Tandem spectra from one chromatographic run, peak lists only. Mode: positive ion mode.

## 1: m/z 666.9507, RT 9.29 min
87.046 100
646.434 67
646.939 61
664.437 41
665.438 37
647.430 31
663.435 31

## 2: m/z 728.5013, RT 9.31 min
728.501 100
725.494 18
725.832 12
725.149 8
726.170 6
726.507 5
175.128 3
724.814 3
447.294 3

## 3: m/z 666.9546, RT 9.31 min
87.046 100
646.934 88
646.430 71
90.980 58
145.085 46
663.438 41

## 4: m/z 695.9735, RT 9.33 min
87.045 100
675.455 72
203.128 49
675.954 36
496.333 29
692.456 20
229.148 20
679.450 19

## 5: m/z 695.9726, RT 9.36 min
87.045 100
675.453 46
117.092 38
676.456 38
675.949 34
389.256 26
467.315 26
525.358 23
175.136 20
692.456 19

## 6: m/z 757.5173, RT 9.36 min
757.520 100
175.134 4
117.093 3
186.121 3
755.535 2

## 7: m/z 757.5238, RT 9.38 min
757.518 100
117.091 4
215.149 2
563.375 2
175.140 2

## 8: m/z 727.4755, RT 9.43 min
727.472 100
725.833 22
725.492 20
725.150 12
87.045 9
724.817 8
203.128 4
704.467 3
704.973 3
705.475 2

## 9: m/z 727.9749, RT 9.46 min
727.975 100
725.495 35
725.831 28
726.163 18
87.045 14
725.152 13
724.816 9
704.471 7
704.972 4
229.144 2

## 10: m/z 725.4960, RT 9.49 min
725.496 100
87.046 31
505.334 11
409.268 10
563.389 10
525.347 8
704.480 7
203.126 7
467.314 7
313.203 7

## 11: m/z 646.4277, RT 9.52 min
646.427 100
623.931 7

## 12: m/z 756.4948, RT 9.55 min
756.496 100
87.045 13
475.284 2
203.124 2
733.488 2
457.280 2
341.193 2
359.202 1
261.166 1

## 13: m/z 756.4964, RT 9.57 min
756.495 100
87.046 12
733.997 4
733.471 3
734.502 2
707.459 2
203.129 2
341.196 1
261.174 1
200.125 1

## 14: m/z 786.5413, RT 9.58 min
786.543 100
783.539 27
783.876 21
784.214 13
784.557 10
756.496 5
175.132 5
117.092 4
564.381 4
563.374 4

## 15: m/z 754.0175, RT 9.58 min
87.046 100
203.128 72
733.992 64
145.086 36
733.488 32
752.472 28
475.281 26
734.500 26
261.165 23
175.134 22

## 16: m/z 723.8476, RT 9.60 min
438.292 100
87.046 90
380.246 80
447.298 60
157.105 59
409.266 58
621.425 55
117.090 54
175.134 49
720.492 48

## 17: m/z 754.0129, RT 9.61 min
87.046 100
203.132 37
145.087 25
261.172 22

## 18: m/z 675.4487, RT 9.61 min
675.452 100
157.123 9
652.951 8
673.510 5
158.968 4
652.451 4
87.045 4

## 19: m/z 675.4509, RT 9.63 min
675.449 100
157.125 8
444.775 4

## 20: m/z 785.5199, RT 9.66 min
785.518 100
783.874 16
87.046 15
783.540 14
783.190 4
203.128 3
763.026 2
175.130 2
641.433 2
782.192 2

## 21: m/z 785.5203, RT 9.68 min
785.517 100
783.873 16
783.539 14
87.045 13
203.131 5
763.021 3
783.197 3
762.511 3
782.189 3
99.082 2

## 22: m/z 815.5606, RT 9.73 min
815.562 100
117.091 5
447.296 5
186.125 4
563.373 3
737.517 3
679.460 3
505.333 3
226.953 3
87.048 2

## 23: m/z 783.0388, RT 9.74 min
87.046 100
203.126 45
99.077 40
200.121 36
158.965 36
779.518 34
725.830 31
763.017 28
762.496 27

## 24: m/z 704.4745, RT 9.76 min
704.472 100
99.082 7
226.951 6
371.239 5
157.122 4

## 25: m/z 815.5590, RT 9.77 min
815.559 100
87.045 11
563.379 4
786.018 3
621.425 3
186.122 3
679.467 3

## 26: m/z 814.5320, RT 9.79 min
814.541 100
87.046 9
203.127 5
117.092 4
99.080 4
200.120 3
226.958 3
505.335 2
621.415 2
229.145 2

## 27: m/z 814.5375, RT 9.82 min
814.538 100
87.046 14
203.128 6
145.084 3
200.120 2
226.951 2
649.419 2
261.175 2
765.500 2

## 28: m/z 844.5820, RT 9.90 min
844.582 100
87.045 7
841.924 6
737.498 5
505.338 5
842.262 5
563.376 4
621.430 4
679.467 4
841.593 3

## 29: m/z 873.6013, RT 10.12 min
873.600 100
87.046 7
621.417 6
157.110 4
505.330 4
215.144 4
563.376 4
226.952 4
389.259 4
853.590 4

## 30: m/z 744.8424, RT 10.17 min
744.844 100
200.121 9
447.294 9
409.271 9
496.335 8
233.177 8
467.312 8
679.459 8
554.373 8
380.245 8

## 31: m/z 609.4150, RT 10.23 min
609.414 100
447.290 11
226.949 8
158.965 8
90.978 5
380.746 5

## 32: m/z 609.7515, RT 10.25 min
609.748 100
563.382 4
505.334 4
389.254 4
135.004 3
564.386 3
216.920 3

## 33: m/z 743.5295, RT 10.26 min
467.314 100
186.125 83
737.509 69
409.270 64
87.042 63
679.462 62
389.251 61
117.090 56
233.175 53
216.925 52

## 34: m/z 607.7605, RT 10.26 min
226.950 100
604.414 93
265.963 76
90.979 71
447.286 68
605.417 65
389.258 65
157.103 52
107.969 48
87.044 48

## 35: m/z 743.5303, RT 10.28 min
438.291 100
737.502 96
409.268 91
496.828 88
621.417 86
679.467 82
467.309 81
447.293 77
389.255 73
186.124 69

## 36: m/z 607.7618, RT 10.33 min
604.411 100
447.295 88
505.335 78
563.374 65
438.286 62
409.266 59
158.963 51
90.977 48
605.404 46
175.132 43

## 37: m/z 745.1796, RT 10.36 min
745.181 100
380.247 9
438.291 9
496.331 7
525.354 7
467.305 7
409.268 7
679.464 6
447.295 6
351.227 6

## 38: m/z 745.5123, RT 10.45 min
745.515 100
438.290 11
409.270 11
467.310 10
447.292 9
525.355 8
563.376 7
351.227 7
737.507 7
380.255 6

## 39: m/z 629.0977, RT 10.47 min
629.097 100
226.951 14
158.963 7
505.334 5
175.132 5
447.297 5
409.265 5
218.920 4
563.379 4
90.978 4

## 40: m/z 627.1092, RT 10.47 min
226.950 100
158.966 65
216.923 51
624.034 50
447.291 45
90.977 36
117.091 34
218.920 31
505.341 29
621.419 27

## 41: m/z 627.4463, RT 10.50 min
226.952 100
505.341 81
158.964 73
389.253 58
216.923 55
467.311 49
90.979 47
563.380 42
467.813 32
233.177 32

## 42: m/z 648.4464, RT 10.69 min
648.444 100
158.966 10
226.951 10
563.367 6
646.432 5
505.333 5
90.979 5
646.923 5
447.294 4
216.925 4

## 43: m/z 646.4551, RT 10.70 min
226.951 100
621.417 92
563.374 73
447.289 63
158.967 50
331.208 49
389.255 48
505.334 43
525.353 41
467.311 40

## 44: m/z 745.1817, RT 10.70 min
745.183 100
409.264 12
158.967 10
380.245 10
467.311 10
226.949 10
563.374 9
496.330 9
525.341 7
389.248 7

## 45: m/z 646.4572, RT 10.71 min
447.296 100
226.950 86
438.288 85
117.094 79
389.253 73
157.123 63
409.268 61
505.332 60
621.416 54
175.134 54

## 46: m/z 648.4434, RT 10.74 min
648.445 100
447.294 7
621.418 6
226.953 5
467.315 4
158.963 4
389.246 4
505.334 4
409.266 4
371.250 3

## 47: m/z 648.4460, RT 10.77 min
648.446 100
505.332 5
447.294 5
621.418 5
409.269 4
226.952 4
313.199 4
117.092 3
389.250 3
158.964 3

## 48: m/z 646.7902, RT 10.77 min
447.295 100
505.335 87
621.418 68
438.290 61
226.951 58
467.311 49
389.251 48
380.246 48
438.788 41
117.091 37

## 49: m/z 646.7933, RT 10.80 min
505.333 100
447.294 99
438.290 81
117.092 70
389.252 69
563.379 54
621.413 53
496.334 51
409.269 47
158.965 42

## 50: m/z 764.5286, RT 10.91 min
764.529 100
226.952 18
467.310 9
158.964 7
438.286 7
496.334 7
496.832 6
380.248 6
762.522 5
438.788 5

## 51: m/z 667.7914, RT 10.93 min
667.790 100
226.953 47
158.965 25
648.110 17
90.978 10
649.117 9
648.445 9
438.291 6
467.320 6
389.254 5

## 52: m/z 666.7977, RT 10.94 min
226.952 100
158.964 31
648.442 21
87.047 21
90.977 18
664.453 16
216.923 15
117.094 14
409.262 14
175.129 13

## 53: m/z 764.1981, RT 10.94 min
764.192 100
226.952 24
467.306 13
409.266 10
496.334 9
447.288 9
679.463 8
612.415 8
157.105 7
438.291 7

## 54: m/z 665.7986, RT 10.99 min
226.951 100
158.964 49
90.978 31
621.423 29
380.245 21
505.338 21
495.261 20
117.092 20
663.464 19
313.200 18

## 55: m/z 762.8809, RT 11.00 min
226.952 100
216.921 48
158.965 47
737.500 35
389.247 33
101.073 32
496.332 29
467.307 29
760.519 28
679.461 26

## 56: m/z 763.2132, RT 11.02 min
226.952 100
158.964 46
216.923 43
496.334 38
554.366 35
438.291 35
467.307 34
409.266 29
525.350 28
679.462 28

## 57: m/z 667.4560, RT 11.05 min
667.457 100
226.951 9
158.965 6
409.270 5
438.287 5
505.334 5
621.418 5
447.293 4
467.310 4
389.252 4

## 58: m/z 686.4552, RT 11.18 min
686.452 100
667.457 33
667.790 27
226.952 15
668.126 12
158.966 11
87.046 10
175.131 8
668.470 6
200.125 5

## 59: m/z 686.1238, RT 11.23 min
686.117 100
667.794 25
667.461 24
226.950 23
668.119 23
87.045 19
158.966 13
671.123 13
90.978 11
683.454 10

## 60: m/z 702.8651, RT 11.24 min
226.951 100
158.965 29
298.971 11
362.923 9
699.458 7
162.997 4
294.938 4
90.977 4

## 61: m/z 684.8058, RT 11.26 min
226.951 100
87.046 78
667.453 58
243.944 49
438.282 47
380.249 45
216.922 42
447.293 40
81.034 39
186.125 38

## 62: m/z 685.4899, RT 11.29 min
226.952 100
667.450 90
158.962 69
667.795 60
90.977 50
175.136 49
389.250 49
670.779 38
87.045 33
203.130 33

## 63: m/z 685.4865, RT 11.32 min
226.952 100
438.290 79
496.334 73
505.330 71
667.788 66
389.253 61
409.267 58
563.376 58
467.310 52
679.460 51

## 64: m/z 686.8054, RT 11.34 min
686.805 100
467.314 6
467.811 6
438.291 6
679.462 6
505.335 5
389.253 5
447.292 4
226.951 4
563.380 4

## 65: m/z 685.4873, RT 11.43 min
505.338 100
679.462 87
438.289 82
447.296 78
525.350 73
389.253 71
467.308 69
186.124 65
117.090 62
525.858 58

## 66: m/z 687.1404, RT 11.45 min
687.141 100
409.269 5
447.294 5
438.291 4
389.252 4
621.421 4
505.337 4
679.459 3
467.312 3
186.126 3

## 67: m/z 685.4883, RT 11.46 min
447.296 100
679.459 90
438.292 90
621.422 78
505.333 74
409.270 71
563.383 69
175.133 60
226.952 57
380.246 54

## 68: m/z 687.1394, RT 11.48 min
687.139 100
438.289 4
496.329 4
679.464 4
467.312 4
409.268 3
447.296 3
525.350 3
117.092 3
380.247 3

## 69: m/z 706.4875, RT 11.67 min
706.486 100
226.952 38
687.142 8
158.964 8
686.802 6
525.354 5
298.973 5
409.268 4
186.127 4
438.290 4

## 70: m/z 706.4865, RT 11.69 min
706.486 100
226.952 32
158.964 10
438.285 6
686.807 5
298.972 5
409.269 5
679.456 4
467.306 4
162.999 4

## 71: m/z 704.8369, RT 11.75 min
226.952 100
158.965 37
467.312 15
362.926 13
409.266 12
447.296 11
90.978 9
563.371 8
298.972 8
505.339 8

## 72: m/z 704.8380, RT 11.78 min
226.951 100
158.964 28
409.271 14
362.928 14
447.293 12
505.333 12
438.291 12
90.979 12
496.330 11
621.418 11

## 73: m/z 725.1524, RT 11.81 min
725.153 100
706.484 56
706.153 49
706.822 32
87.045 20
226.956 9
158.967 9
203.128 8
707.168 6
452.286 6

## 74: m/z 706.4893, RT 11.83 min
706.488 100
226.952 15
158.964 5
467.304 5
409.273 5
438.292 4
389.252 4
496.333 3
505.334 3
380.246 3

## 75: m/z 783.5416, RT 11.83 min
783.543 100
226.951 36
158.964 14
409.268 12
467.306 10
496.328 8
438.288 8
725.163 7
612.430 6
525.356 6

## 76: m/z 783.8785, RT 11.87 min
783.877 100
226.951 24
438.288 12
467.314 9
409.275 9
306.891 8
430.911 7
99.084 7
447.296 7
158.963 7

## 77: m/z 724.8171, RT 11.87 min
724.818 100
706.486 70
706.151 52
706.822 37
226.952 21
87.045 15
200.120 9
216.922 8
707.164 8
707.484 7

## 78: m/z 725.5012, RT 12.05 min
725.501 100
706.157 23
226.951 14
706.833 10
706.488 9
438.293 9
679.464 8
216.921 7
707.164 7
447.298 6

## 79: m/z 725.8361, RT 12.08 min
725.833 100
706.489 9
438.289 8
706.146 8
226.953 6
447.298 6
706.818 5
409.269 5
467.310 4
158.962 4

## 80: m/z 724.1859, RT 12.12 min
226.951 100
554.372 82
447.296 74
505.330 71
186.121 64
158.965 60
525.356 58
438.290 57
216.926 57
467.304 55

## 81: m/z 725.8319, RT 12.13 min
725.834 100
467.313 8
380.245 6
447.296 5
226.952 5
175.133 4
621.419 4
563.376 4
496.339 3
157.106 3

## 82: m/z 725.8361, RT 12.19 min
725.835 100
438.286 7
226.953 6
409.269 5
467.311 5
496.332 4
438.791 4
389.251 4
216.923 4
380.244 3

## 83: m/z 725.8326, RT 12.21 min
725.835 100
496.331 9
409.268 7
226.952 7
679.457 6
380.246 6
447.291 6
467.311 5
438.791 5
621.418 4

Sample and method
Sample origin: Mus musculus
Mass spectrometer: maXis
Preparation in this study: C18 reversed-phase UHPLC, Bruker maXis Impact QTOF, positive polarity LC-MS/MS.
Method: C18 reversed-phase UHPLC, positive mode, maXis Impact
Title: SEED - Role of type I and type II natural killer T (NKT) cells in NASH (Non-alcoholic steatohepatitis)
